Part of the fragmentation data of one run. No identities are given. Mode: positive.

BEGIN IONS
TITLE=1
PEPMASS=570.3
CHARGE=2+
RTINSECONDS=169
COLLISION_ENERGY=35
561.5 13
541.6 100
539.9 2
539.3 4
506.4 3
505.8 4
491.7 3
483.0 4
408.3 2
END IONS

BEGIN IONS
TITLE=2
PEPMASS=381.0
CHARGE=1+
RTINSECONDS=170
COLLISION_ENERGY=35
313.0 100
312.1 46
END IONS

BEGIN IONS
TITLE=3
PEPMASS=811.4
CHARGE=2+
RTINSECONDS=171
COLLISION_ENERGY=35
1223.5 3
1222.6 10
1221.6 4
1166.6 6
1165.5 19
1164.5 10
1066.5 13
1065.3 4
995.4 3
994.3 3
802.1 2
794.0 8
793.3 5
788.5 23
737.5 29
736.7 100
728.5 3
727.8 3
723.4 5
722.6 11
681.3 6
680.5 50
679.8 12
671.7 2
667.0 4
666.1 16
555.2 2
308.3 3
END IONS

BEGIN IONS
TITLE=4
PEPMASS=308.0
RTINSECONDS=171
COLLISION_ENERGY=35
280.1 100
265.9 52
245.0 13
244.1 88
238.1 2
223.1 3
209.2 8
208.1 7
202.1 30
180.1 4
175.0 9
END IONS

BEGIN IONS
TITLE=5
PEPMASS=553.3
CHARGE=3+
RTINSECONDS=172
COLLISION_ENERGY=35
757.7 9
747.1 13
733.2 25
701.7 17
692.4 7
691.5 17
690.5 100
681.7 7
677.0 12
637.2 10
632.0 50
630.6 10
622.9 11
622.2 14
583.3 6
579.7 7
576.1 11
575.3 23
566.9 10
541.8 23
538.8 8
533.4 30
532.2 27
530.0 7
527.9 13
525.9 7
524.3 10
518.3 7
482.1 11
473.9 7
467.8 9
460.9 21
456.9 9
451.3 11
425.6 18
338.7 7
END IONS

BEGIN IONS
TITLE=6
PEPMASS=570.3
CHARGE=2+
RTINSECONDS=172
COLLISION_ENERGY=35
562.0 14
561.3 10
542.1 81
541.3 100
539.4 10
515.2 2
506.5 6
505.7 8
492.0 10
483.0 9
449.0 4
440.2 3
408.9 3
408.2 4
END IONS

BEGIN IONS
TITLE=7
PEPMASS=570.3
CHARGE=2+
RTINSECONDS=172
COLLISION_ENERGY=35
561.5 14
541.5 100
540.0 4
539.3 4
506.4 3
505.8 6
492.0 5
482.8 4
449.1 2
408.3 3
END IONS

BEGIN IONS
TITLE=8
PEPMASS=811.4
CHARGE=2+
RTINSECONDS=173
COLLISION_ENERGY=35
1223.6 3
1222.6 7
1221.7 7
1166.5 5
1165.5 17
1164.4 13
1066.5 9
1065.4 7
995.4 4
994.4 4
801.7 3
793.5 14
788.9 6
788.2 21
737.8 3
737.0 100
736.2 36
728.4 3
723.5 6
722.7 13
681.5 3
680.5 53
679.8 21
671.4 3
667.0 2
666.2 20
308.3 3
END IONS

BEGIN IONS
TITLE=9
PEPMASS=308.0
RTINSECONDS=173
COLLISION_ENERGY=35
280.1 100
266.0 47
245.2 13
244.1 85
238.0 3
223.2 3
216.2 2
209.1 8
208.1 6
202.1 29
180.2 3
175.1 9
END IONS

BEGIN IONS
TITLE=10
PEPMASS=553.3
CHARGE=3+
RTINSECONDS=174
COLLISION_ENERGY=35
820.8 16
748.4 11
747.0 7
733.7 15
707.4 8
706.8 7
701.7 7
691.5 35
690.5 100
678.0 7
677.0 9
676.3 13
639.4 11
632.0 32
630.5 12
623.1 12
622.0 9
609.3 12
575.4 6
547.4 15
542.3 20
538.4 23
533.8 11
532.3 10
527.9 28
524.7 10
491.3 8
482.1 9
468.6 7
460.6 8
457.8 8
457.0 17
451.6 42
431.1 8
426.0 9
344.4 8
END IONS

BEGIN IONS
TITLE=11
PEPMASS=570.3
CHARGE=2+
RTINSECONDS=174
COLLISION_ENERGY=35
561.5 12
548.4 3
541.5 100
539.5 7
505.8 5
491.8 4
483.0 6
440.4 3
408.3 3
END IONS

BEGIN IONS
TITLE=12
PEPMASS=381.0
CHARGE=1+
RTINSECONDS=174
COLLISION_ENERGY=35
313.0 100
312.0 31
END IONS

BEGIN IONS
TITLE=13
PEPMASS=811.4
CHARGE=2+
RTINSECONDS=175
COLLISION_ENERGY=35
1223.6 3
1222.6 8
1221.5 3
1166.6 5
1165.5 20
1164.4 7
1067.4 2
1066.5 6
1065.6 5
995.4 4
994.4 3
802.1 3
794.4 4
793.7 8
788.5 21
737.4 34
736.7 100
728.4 4
727.7 3
723.5 5
722.7 13
680.9 18
680.2 54
666.9 3
666.2 16
439.1 2
308.2 3
END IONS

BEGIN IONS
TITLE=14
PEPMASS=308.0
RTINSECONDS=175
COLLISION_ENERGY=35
280.1 100
266.0 49
245.1 13
244.0 93
238.1 3
209.2 10
208.1 8
202.0 25
180.2 5
175.1 9
END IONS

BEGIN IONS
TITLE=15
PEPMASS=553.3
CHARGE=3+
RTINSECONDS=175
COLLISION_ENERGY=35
757.0 8
747.5 8
746.9 9
733.0 29
701.6 49
691.4 18
690.5 100
681.6 22
677.8 9
676.4 29
668.1 11
637.0 8
632.0 50
630.7 21
621.8 14
576.0 11
575.2 35
566.7 7
547.2 10
542.6 7
541.8 28
538.5 14
533.9 26
533.2 11
532.1 9
529.4 16
520.1 8
504.6 7
498.3 17
489.2 9
481.3 18
460.6 16
457.0 18
451.3 9
426.5 10
425.7 14
END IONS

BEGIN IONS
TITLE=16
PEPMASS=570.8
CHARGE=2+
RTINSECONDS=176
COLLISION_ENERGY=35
872.4 2
561.9 11
561.3 12
548.3 2
542.0 77
541.2 100
539.6 10
506.6 5
505.8 9
492.0 12
483.6 3
482.8 5
448.9 4
408.5 5
END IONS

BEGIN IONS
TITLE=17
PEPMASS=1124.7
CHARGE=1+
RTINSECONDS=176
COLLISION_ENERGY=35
1106.7 23
1096.6 4
1066.5 100
1038.6 4
995.6 8
END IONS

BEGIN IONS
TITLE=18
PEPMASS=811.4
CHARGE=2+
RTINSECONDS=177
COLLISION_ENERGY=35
1223.5 4
1222.5 8
1221.6 2
1166.7 4
1165.6 15
1164.6 7
1067.6 2
1066.5 6
1065.6 4
995.6 2
994.6 4
794.3 3
793.6 8
789.7 3
788.5 26
737.9 6
736.9 100
736.2 10
728.5 6
727.7 6
723.9 2
722.9 22
681.4 4
680.4 57
666.9 5
666.2 13
538.2 2
308.3 3
END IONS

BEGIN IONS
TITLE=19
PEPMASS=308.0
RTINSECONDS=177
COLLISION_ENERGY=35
280.0 100
266.0 48
245.1 15
244.1 89
238.1 4
223.1 3
209.2 9
208.1 8
202.1 29
180.1 3
175.2 8
END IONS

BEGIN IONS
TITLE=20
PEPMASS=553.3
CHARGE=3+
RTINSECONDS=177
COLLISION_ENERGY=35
746.9 9
733.2 25
701.8 26
691.5 10
690.4 100
680.4 13
677.0 47
676.2 27
664.0 9
637.0 16
632.0 64
622.9 16
622.0 22
583.4 22
576.2 14
575.4 17
541.7 33
538.4 10
532.1 9
529.5 13
524.3 15
519.3 24
509.1 10
498.4 11
496.6 11
490.2 9
489.1 12
486.7 10
481.0 16
473.7 9
468.1 14
460.6 19
457.6 13
456.9 20
451.6 29
425.6 16
END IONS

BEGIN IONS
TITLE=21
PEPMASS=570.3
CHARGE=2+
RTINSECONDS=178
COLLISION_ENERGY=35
561.5 14
548.3 2
541.5 100
540.0 4
539.2 4
505.9 8
492.0 6
483.0 3
449.2 2
END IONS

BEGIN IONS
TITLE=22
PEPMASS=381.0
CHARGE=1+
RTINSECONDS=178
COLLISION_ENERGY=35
313.0 100
312.0 33
END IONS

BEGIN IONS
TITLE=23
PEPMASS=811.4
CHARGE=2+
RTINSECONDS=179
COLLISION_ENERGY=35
1223.7 2
1222.5 8
1221.7 4
1166.6 5
1165.5 18
1164.5 10
1067.6 3
1066.5 6
1065.5 4
995.4 4
994.5 4
801.9 5
793.6 6
788.6 26
737.4 31
736.8 100
727.9 5
723.0 14
681.4 2
680.4 61
666.7 7
666.0 8
657.9 2
308.1 2
END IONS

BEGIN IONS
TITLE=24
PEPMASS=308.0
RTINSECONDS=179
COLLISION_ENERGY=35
280.0 100
266.0 48
245.0 11
244.0 88
238.0 3
223.0 2
209.2 9
208.1 7
202.1 27
180.2 2
175.0 7
END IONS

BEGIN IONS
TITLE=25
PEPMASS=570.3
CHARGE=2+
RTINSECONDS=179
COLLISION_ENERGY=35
561.6 14
548.3 2
541.5 100
539.5 8
506.0 8
491.8 4
483.4 2
482.8 2
440.4 2
END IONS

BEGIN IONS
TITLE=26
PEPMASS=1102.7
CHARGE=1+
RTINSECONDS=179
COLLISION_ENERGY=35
1084.6 40
1074.7 3
1044.3 26
989.3 8
971.6 8
893.4 9
892.3 11
891.5 3
874.3 4
860.3 2
835.5 4
834.2 3
779.4 4
746.5 3
729.9 2
666.4 100
665.2 64
648.3 31
647.3 18
633.5 5
632.5 2
620.5 2
608.4 10
607.4 7
536.2 3
515.5 3
505.4 3
504.3 6
487.3 3
486.3 12
485.3 11
392.2 3
391.0 2
339.2 9
END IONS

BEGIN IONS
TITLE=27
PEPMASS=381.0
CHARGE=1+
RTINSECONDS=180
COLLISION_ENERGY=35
313.0 100
312.0 42
END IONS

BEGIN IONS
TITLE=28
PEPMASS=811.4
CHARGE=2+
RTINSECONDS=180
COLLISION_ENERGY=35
1223.5 4
1222.5 9
1221.5 6
1166.6 6
1165.6 20
1164.5 13
1066.5 9
1065.4 5
995.5 4
994.4 3
801.8 3
794.0 6
793.3 7
789.0 9
788.3 20
737.9 6
737.0 100
736.4 52
728.1 8
723.6 6
722.7 15
680.9 16
680.2 61
671.7 2
666.9 4
666.2 17
439.2 2
308.2 4
END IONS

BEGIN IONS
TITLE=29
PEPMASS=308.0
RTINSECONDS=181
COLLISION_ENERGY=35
280.0 100
266.0 50
245.1 12
244.0 92
222.9 2
216.0 2
209.2 9
208.1 8
202.1 29
180.2 4
175.0 7
END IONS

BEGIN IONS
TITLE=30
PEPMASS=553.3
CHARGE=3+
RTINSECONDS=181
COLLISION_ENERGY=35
747.2 14
733.0 26
702.0 19
701.2 11
691.4 15
690.5 100
681.7 6
680.1 7
677.6 8
676.5 35
668.1 13
632.7 14
631.8 25
622.0 18
608.1 6
575.5 31
542.7 7
541.8 44
538.5 27
533.7 26
530.0 9
527.7 13
520.0 11
519.0 7
516.3 7
510.5 7
504.2 8
481.4 11
467.9 12
466.2 17
462.3 7
460.9 16
456.9 16
451.2 19
425.8 23
421.2 7
END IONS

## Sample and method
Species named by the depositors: Spinacia oleracea
MS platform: LTQ-FT (Thermo Fisher Scientific)
Sample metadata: organism: Spinacia oleracea; tissue: leaf; cultivar: Kanaji
Title: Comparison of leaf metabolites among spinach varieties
